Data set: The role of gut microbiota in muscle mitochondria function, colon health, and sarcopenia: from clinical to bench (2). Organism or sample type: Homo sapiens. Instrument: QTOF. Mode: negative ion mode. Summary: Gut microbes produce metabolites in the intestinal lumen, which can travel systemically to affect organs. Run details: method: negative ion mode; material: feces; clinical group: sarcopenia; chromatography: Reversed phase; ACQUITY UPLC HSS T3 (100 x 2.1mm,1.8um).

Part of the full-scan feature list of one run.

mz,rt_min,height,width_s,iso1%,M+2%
357.158,4.60,3.2e3,4,20,29
329.102,4.60,3.0e3,3,28,-
297.883,4.60,1.8e3,4,-,-
91.056,4.61,1.7e5,3,4,-
135.046,4.61,5.5e3,3,9,-
293.079,4.61,3.9e3,3,15,-
457.233,4.61,3.1e3,3,26,-
295.886,4.61,2.3e3,4,-,-
317.149,4.61,2.2e3,3,17,-
220.023,4.61,2.0e3,4,-,-
217.048,4.61,1.5e3,5,-,-
193.004,4.61,1.5e3,4,-,-
255.822,4.63,4.6e3,38,-,-
385.169,4.65,1.5e3,6,-,-
386.161,4.66,4.0e3,5,21,-
130.066,4.67,2.5e3,3,-,-
209.949,4.67,1.6e3,15,-,-
144.045,4.67,1.5e3,3,-,-
297.097,4.69,2.1e3,3,-,-
283.118,4.72,5.3e3,4,16,-
678.309,4.72,1.7e3,7,48,-
549.343,4.72,2.8e3,5,32,-
199.097,4.72,1.6e3,6,-,-
593.335,4.73,2.9e5,4,31,4
656.329,4.73,4.3e4,4,26,4
691.300,4.73,7.6e3,5,32,9
591.318,4.73,6.8e3,5,29,-
629.309,4.73,4.9e3,5,28,37
243.124,4.73,4.4e3,3,11,-
623.343,4.77,5.8e3,4,33,8
493.243,4.78,5.2e3,2,27,-
382.161,4.80,8.3e3,3,18,-
913.505,4.80,1.5e3,3,55,29
319.166,4.81,4.7e4,3,12,-
259.181,4.81,3.7e3,3,17,-
355.142,4.81,2.2e3,3,-,-
384.176,4.81,2.0e3,3,26,-
357.156,4.81,1.5e3,3,23,33
376.103,4.85,2.0e4,5,15,3
313.108,4.85,1.0e4,5,18,-
349.084,4.86,4.3e3,5,17,30
657.330,4.92,4.7e3,4,27,-
227.035,4.95,9.4e4,4,8,1
387.876,4.95,5.7e3,4,11,90
272.020,4.96,3.5e3,6,-,-
472.244,4.96,1.6e3,3,31,-
391.870,4.96,1.4e3,4,-,-
201.113,4.97,1.6e4,3,9,-
160.842,4.99,4.9e3,127,-,-
413.199,4.99,4.0e3,4,21,-
481.279,4.99,1.8e3,3,29,-
162.839,5.05,4.4e3,132,-,-
479.264,5.06,4.9e4,3,19,3
542.260,5.06,1.5e4,3,23,4
515.240,5.06,5.7e3,3,25,30
257.082,5.06,1.7e3,3,-,-
577.230,5.06,1.6e3,3,37,-
193.087,5.07,8.2e4,3,7,1
353.927,5.07,2.6e3,3,14,81
387.181,5.07,1.4e3,2,-,-
427.100,5.11,6.0e3,4,20,-
477.943,5.11,2.6e3,4,20,-
313.108,5.12,1.5e5,3,12,1
376.104,5.12,8.3e4,4,14,2
349.084,5.12,3.4e4,3,12,24
358.093,5.12,1.7e4,4,18,3
473.949,5.12,1.0e4,4,16,91
437.972,5.12,6.6e3,4,17,59
269.118,5.12,6.3e3,3,16,-
411.075,5.12,3.1e3,3,23,-
627.221,5.12,2.6e3,2,34,-
305.081,5.15,2.8e4,3,7,3
213.092,5.20,1.7e3,3,-,-
489.320,5.20,1.6e3,3,32,-
171.103,5.22,2.7e3,32,-,-
221.843,5.23,4.4e3,41,-,-
188.072,5.29,1.8e3,3,-,-
127.077,5.31,1.5e4,3,7,-
115.077,5.31,7.1e4,2,5,-
257.819,5.31,5.6e3,41,-,-
149.061,5.35,2.6e5,3,6,-
231.064,5.35,2.1e3,3,-,-
234.038,5.35,1.4e3,3,-,-
479.264,5.36,5.2e3,3,25,-
199.805,5.36,4.3e3,181,-,-
445.189,5.37,2.5e3,3,20,-
173.118,5.38,6.7e3,23,-,-
257.082,5.38,1.7e3,3,21,-
219.845,5.42,6.4e3,41,-,-
415.215,5.43,1.8e3,4,21,-
251.128,5.47,6.7e3,3,13,-
379.211,5.47,2.6e3,3,28,-
296.114,5.48,1.4e3,3,-,-
285.113,5.50,1.8e3,3,-,-
387.201,5.51,2.6e3,4,21,-
305.187,5.52,2.7e4,3,14,-
61.989,5.52,8.6e3,3,-,-
341.163,5.52,5.4e3,3,14,28
321.181,5.52,3.0e3,3,18,-
259.181,5.52,2.3e3,4,20,-
384.176,5.52,1.6e3,3,29,-
319.165,5.52,1.5e3,4,-,-
174.997,5.53,1.8e3,3,-,-
313.108,5.53,1.7e3,3,25,-
369.173,5.57,2.2e3,4,22,-
215.129,5.61,2.0e3,3,-,-
259.816,5.61,1.7e3,41,-,-
255.822,5.64,5.3e3,41,-,-
170.997,5.64,2.7e3,4,-,-
271.060,5.66,1.6e3,3,-,-
568.293,5.68,2.0e3,3,36,-
241.086,5.74,5.9e3,3,14,-
204.100,5.75,3.0e4,3,9,-
197.808,5.75,8.8e3,173,-,-
195.811,5.76,7.6e3,157,-,-
227.129,5.77,4.8e3,4,15,-
283.118,5.77,1.4e3,3,-,-
242.176,5.80,5.6e3,3,15,-
297.113,5.85,1.1e5,3,13,1
360.109,5.85,8.3e4,4,12,2
333.090,5.85,3.9e4,3,14,25
61.989,5.85,9.2e3,5,-,-
411.105,5.85,7.3e3,4,20,-
457.953,5.85,5.7e3,3,16,83
421.977,5.85,3.2e3,3,19,57
407.279,5.85,3.1e3,4,24,-
595.232,5.85,1.7e3,2,40,-
395.080,5.85,1.4e3,3,-,-
461.948,5.85,1.4e3,3,23,-
621.398,5.93,2.4e3,3,33,-
219.845,5.94,5.9e3,69,9,-
257.819,5.94,4.7e3,69,-,-
609.327,5.95,1.4e3,4,37,-
255.822,5.98,4.9e3,69,-,-
301.201,5.98,1.8e3,4,-,-
503.300,6.00,1.5e3,3,40,-
211.133,6.05,2.0e3,3,-,-
229.144,6.05,4.8e4,3,7,1
251.126,6.05,1.7e3,3,-,-
187.134,6.09,6.7e3,29,-,-
185.118,6.09,2.2e3,47,14,-
221.843,6.12,3.5e3,69,-,-
257.081,6.12,3.0e3,3,16,-
256.133,6.15,1.6e3,3,-,-
161.036,6.17,9.3e3,3,8,-
331.248,6.19,2.9e3,9,15,-
129.092,6.22,4.0e4,3,5,-
249.015,6.24,1.6e3,4,-,-
415.215,6.34,3.0e3,3,23,-
259.816,6.36,1.6e3,71,-,-
79.958,6.41,5.7e3,14,-,-
219.978,6.47,2.8e3,123,-,-
225.926,6.51,1.7e3,75,-,-
143.108,6.54,2.0e3,37,-,-
299.165,6.57,1.5e3,3,19,-
461.160,6.58,1.9e3,3,28,-
225.025,6.68,1.7e3,4,-,-
497.346,6.68,1.6e3,3,31,-
239.060,6.68,3.3e4,3,15,8
223.028,6.68,2.6e4,3,-,-
224.028,6.68,4.3e3,3,-,-
255.159,6.68,1.6e3,5,-,-
407.279,6.70,1.5e3,3,-,-
201.149,6.71,6.6e3,32,12,-
227.129,6.76,7.1e3,3,10,-
199.134,6.76,2.2e3,49,17,-
227.129,6.85,3.2e4,3,8,-
183.139,6.85,2.1e3,3,-,-
118.919,6.88,1.4e3,25,-,-
209.949,6.88,6.1e3,62,-,-
243.899,6.88,3.5e3,50,-,-
217.003,6.89,3.9e3,124,-,-
245.895,6.98,1.4e3,28,-,-
143.108,6.99,6.0e3,3,11,-
389.268,7.00,2.3e3,3,26,-
399.219,7.01,1.6e3,4,-,-
257.176,7.03,3.7e3,3,15,-
157.123,7.03,1.9e3,37,-,-
391.285,7.08,2.4e3,3,26,-
153.868,7.13,1.6e3,6,-,-
593.333,7.13,1.7e4,3,25,-
656.328,7.13,4.0e3,3,33,-
617.330,7.13,2.4e3,4,36,-
695.273,7.13,1.5e3,3,-,-
595.349,7.14,1.1e5,3,26,3
658.345,7.14,7.9e4,3,28,4
631.325,7.14,2.1e4,3,27,30
680.324,7.14,1.8e3,4,36,-
693.314,7.14,1.7e3,4,38,-
293.175,7.17,2.2e3,3,-,-
391.284,7.21,1.1e4,3,19,-
267.123,7.21,3.8e3,3,-,-
427.260,7.22,2.5e3,3,21,30
389.269,7.22,3.6e4,3,16,-
779.543,7.22,1.4e3,2,53,-
359.188,7.28,2.7e3,6,20,-
215.165,7.29,9.0e3,13,10,-
333.170,7.31,1.6e3,5,24,-
213.150,7.34,1.7e3,33,17,-
255.821,7.39,3.0e3,21,-,-
